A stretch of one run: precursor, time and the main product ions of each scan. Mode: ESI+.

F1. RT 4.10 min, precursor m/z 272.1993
m/z=118.0634 i=5
m/z=158.0574 i=9
m/z=159.0690 i=48
m/z=160.0657 i=4
m/z=169.0893 i=4
m/z=172.0753 i=24
m/z=175.0639 i=5
m/z=184.0746 i=25
m/z=185.0826 i=31
m/z=186.0869 i=10
m/z=187.0858 i=13
m/z=198.0887 i=5
m/z=214.1366 i=6
m/z=228.0963 i=4
m/z=233.7822 i=4
m/z=270.1839 i=45
m/z=272.2023 i=100

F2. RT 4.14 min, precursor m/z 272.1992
m/z=131.0705 i=3
m/z=146.0639 i=3
m/z=147.0670 i=5
m/z=158.0559 i=4
m/z=159.0704 i=33
m/z=160.0715 i=6
m/z=161.0753 i=5
m/z=169.1007 i=4
m/z=170.1995 i=2
m/z=172.0743 i=11
m/z=174.1105 i=3
m/z=175.0723 i=3
m/z=183.0744 i=5
m/z=184.0764 i=21
m/z=185.0807 i=16
m/z=186.0833 i=6
m/z=187.0945 i=4
m/z=214.1179 i=3
m/z=246.1532 i=5
m/z=270.1868 i=13
m/z=272.2007 i=100

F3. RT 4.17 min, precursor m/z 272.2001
m/z=87.0406 i=4
m/z=95.0486 i=5
m/z=106.0638 i=4
m/z=130.0654 i=4
m/z=158.0551 i=5
m/z=159.0675 i=42
m/z=160.0737 i=8
m/z=161.0672 i=5
m/z=168.0788 i=6
m/z=170.0636 i=3
m/z=172.0766 i=23
m/z=173.0716 i=5
m/z=176.0673 i=3
m/z=180.0905 i=3
m/z=182.0706 i=3
m/z=184.0720 i=27
m/z=185.0819 i=16
m/z=186.0874 i=15
m/z=200.1123 i=5
m/z=213.0745 i=3
m/z=241.1487 i=4
m/z=270.1830 i=62
m/z=272.2037 i=100

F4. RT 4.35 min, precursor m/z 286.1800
m/z=117.0681 i=8
m/z=141.0617 i=8
m/z=142.0703 i=10
m/z=146.0585 i=37
m/z=154.0631 i=9
m/z=158.0584 i=14
m/z=159.0666 i=51
m/z=160.0773 i=15
m/z=162.0540 i=8
m/z=171.0959 i=10
m/z=172.0670 i=11
m/z=174.0555 i=8
m/z=175.0620 i=36
m/z=176.0673 i=17
m/z=183.0671 i=28
m/z=184.0744 i=52
m/z=184.2166 i=9
m/z=185.0749 i=8
m/z=188.0698 i=14
m/z=193.0701 i=8
m/z=196.2003 i=8
m/z=197.0799 i=8
m/z=198.0894 i=100
m/z=200.0665 i=15
m/z=202.0828 i=8
m/z=210.0798 i=8
m/z=211.1066 i=10
m/z=212.1020 i=14
m/z=213.1024 i=9
m/z=213.1676 i=9
m/z=214.1197 i=9
m/z=214.9581 i=11
m/z=239.0745 i=12
m/z=240.1302 i=12
m/z=254.1576 i=15
m/z=286.1794 i=85

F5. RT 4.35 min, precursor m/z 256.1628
m/z=99.0927 i=10
m/z=132.0795 i=17
m/z=142.0627 i=11
m/z=146.0582 i=87
m/z=147.0670 i=10
m/z=159.0629 i=41
m/z=160.0737 i=11
m/z=167.0596 i=13
m/z=172.0727 i=15
m/z=174.0555 i=10
m/z=175.0654 i=100
m/z=184.0798 i=22
m/z=186.0617 i=80
m/z=187.0596 i=14
m/z=188.0789 i=11
m/z=189.0701 i=30
m/z=198.0887 i=14
m/z=256.1657 i=19

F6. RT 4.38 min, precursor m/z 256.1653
m/z=91.0523 i=10
m/z=104.0452 i=11
m/z=145.0797 i=14
m/z=146.0577 i=100
m/z=147.0672 i=9
m/z=158.0613 i=15
m/z=159.0658 i=65
m/z=162.0558 i=15
m/z=168.0746 i=15
m/z=168.9848 i=8
m/z=172.0765 i=24
m/z=173.0861 i=10
m/z=175.0527 i=19
m/z=184.0847 i=14
m/z=185.0853 i=20
m/z=186.0556 i=34
m/z=188.0676 i=21
m/z=196.1201 i=10
m/z=199.1309 i=9
m/z=200.1035 i=9
m/z=256.1684 i=26

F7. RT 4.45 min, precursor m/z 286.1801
m/z=103.0591 i=5
m/z=132.0355 i=6
m/z=145.0523 i=5
m/z=146.0596 i=5
m/z=147.0634 i=7
m/z=158.0572 i=11
m/z=159.0671 i=90
m/z=161.0671 i=6
m/z=162.0561 i=26
m/z=172.0766 i=23
m/z=173.0825 i=8
m/z=174.0516 i=9
m/z=175.0649 i=30
m/z=176.0720 i=9
m/z=183.0676 i=22
m/z=184.0755 i=57
m/z=185.0839 i=18
m/z=186.0835 i=16
m/z=187.0903 i=6
m/z=188.0666 i=19
m/z=189.0750 i=6
m/z=196.0752 i=7
m/z=198.0882 i=65
m/z=199.0990 i=9
m/z=200.0717 i=11
m/z=201.0748 i=6
m/z=202.0859 i=7
m/z=212.1001 i=10
m/z=214.1088 i=9
m/z=226.1270 i=11
m/z=240.1378 i=7
m/z=256.8882 i=6
m/z=266.1443 i=5
m/z=270.1823 i=12
m/z=284.2031 i=8
m/z=286.1791 i=100

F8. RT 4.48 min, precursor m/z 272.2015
m/z=120.0516 i=1
m/z=145.0503 i=1
m/z=158.0651 i=1
m/z=159.0683 i=45
m/z=160.0714 i=4
m/z=168.0807 i=3
m/z=172.0744 i=28
m/z=173.0814 i=4
m/z=175.0624 i=3
m/z=183.0636 i=2
m/z=184.0750 i=26
m/z=185.0812 i=13
m/z=186.0872 i=5
m/z=198.0902 i=4
m/z=270.1848 i=44
m/z=272.2023 i=100

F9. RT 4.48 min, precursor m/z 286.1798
m/z=83.0846 i=5
m/z=105.0392 i=6
m/z=128.0580 i=6
m/z=130.0683 i=9
m/z=132.0430 i=7
m/z=146.0596 i=9
m/z=147.0661 i=21
m/z=158.0613 i=19
m/z=159.0686 i=100
m/z=160.0682 i=16
m/z=162.0559 i=46
m/z=167.0762 i=5
m/z=171.0627 i=6
m/z=172.0763 i=31
m/z=173.0766 i=10
m/z=174.0518 i=5
m/z=175.0625 i=36
m/z=176.0714 i=5
m/z=183.0625 i=12
m/z=184.0731 i=73
m/z=185.0799 i=7
m/z=186.0856 i=26
m/z=187.0598 i=5
m/z=188.0724 i=7
m/z=189.0755 i=6
m/z=196.0724 i=7
m/z=198.0911 i=40
m/z=199.0892 i=17
m/z=210.0849 i=5
m/z=212.1049 i=16
m/z=226.1227 i=12
m/z=240.1403 i=7
m/z=268.1733 i=6
m/z=270.1888 i=8
m/z=284.2015 i=16
m/z=286.1799 i=91

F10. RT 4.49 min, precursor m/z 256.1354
m/z=119.0768 i=9
m/z=131.0560 i=7
m/z=146.0579 i=27
m/z=154.0668 i=7
m/z=159.0713 i=7
m/z=168.0746 i=9
m/z=169.0843 i=10
m/z=171.0710 i=6
m/z=174.0552 i=10
m/z=175.0624 i=51
m/z=176.0638 i=11
m/z=177.0668 i=9
m/z=183.0662 i=7
m/z=184.0729 i=11
m/z=186.0551 i=100
m/z=186.1977 i=6
m/z=188.0727 i=11
m/z=189.0790 i=11
m/z=199.0499 i=9
m/z=200.0640 i=26
m/z=201.0694 i=8
m/z=202.0865 i=6
m/z=212.0710 i=13
m/z=214.0901 i=6
m/z=226.0812 i=5
m/z=229.1277 i=6

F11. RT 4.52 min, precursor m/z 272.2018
m/z=130.0630 i=1
m/z=146.0586 i=1
m/z=156.0802 i=1
m/z=158.0577 i=1
m/z=159.0685 i=38
m/z=160.0701 i=5
m/z=168.0798 i=4
m/z=172.0757 i=20
m/z=173.0814 i=5
m/z=175.0626 i=1
m/z=183.0758 i=1
m/z=184.0752 i=27
m/z=185.0815 i=14
m/z=186.0885 i=5
m/z=187.0922 i=1
m/z=188.0795 i=1
m/z=198.0928 i=3
m/z=199.0945 i=1
m/z=212.0970 i=1
m/z=270.1860 i=31
m/z=272.2016 i=100

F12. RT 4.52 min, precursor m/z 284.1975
m/z=116.0497 i=10
m/z=118.0565 i=9
m/z=120.0455 i=8
m/z=130.0654 i=14
m/z=132.0556 i=9
m/z=144.0449 i=12
m/z=145.0533 i=7
m/z=146.0614 i=12
m/z=147.0671 i=9
m/z=148.8814 i=9
m/z=156.0721 i=20
m/z=158.0621 i=32
m/z=159.0643 i=84
m/z=160.0657 i=10
m/z=162.0511 i=21
m/z=168.0828 i=9
m/z=171.0625 i=8
m/z=172.0707 i=37
m/z=174.0570 i=29
m/z=175.0658 i=12
m/z=176.0673 i=11
m/z=183.0633 i=33
m/z=184.0750 i=67
m/z=185.0844 i=30
m/z=186.0562 i=29
m/z=188.0687 i=12
m/z=198.0877 i=100
m/z=199.0928 i=25
m/z=202.0848 i=20
m/z=203.1081 i=8
m/z=212.1052 i=10
m/z=217.0848 i=9
m/z=240.1445 i=22
m/z=257.1642 i=10
m/z=268.1602 i=14
m/z=284.1967 i=35

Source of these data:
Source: Pseudomonas aeruginosa
MS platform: microTOF LC
Study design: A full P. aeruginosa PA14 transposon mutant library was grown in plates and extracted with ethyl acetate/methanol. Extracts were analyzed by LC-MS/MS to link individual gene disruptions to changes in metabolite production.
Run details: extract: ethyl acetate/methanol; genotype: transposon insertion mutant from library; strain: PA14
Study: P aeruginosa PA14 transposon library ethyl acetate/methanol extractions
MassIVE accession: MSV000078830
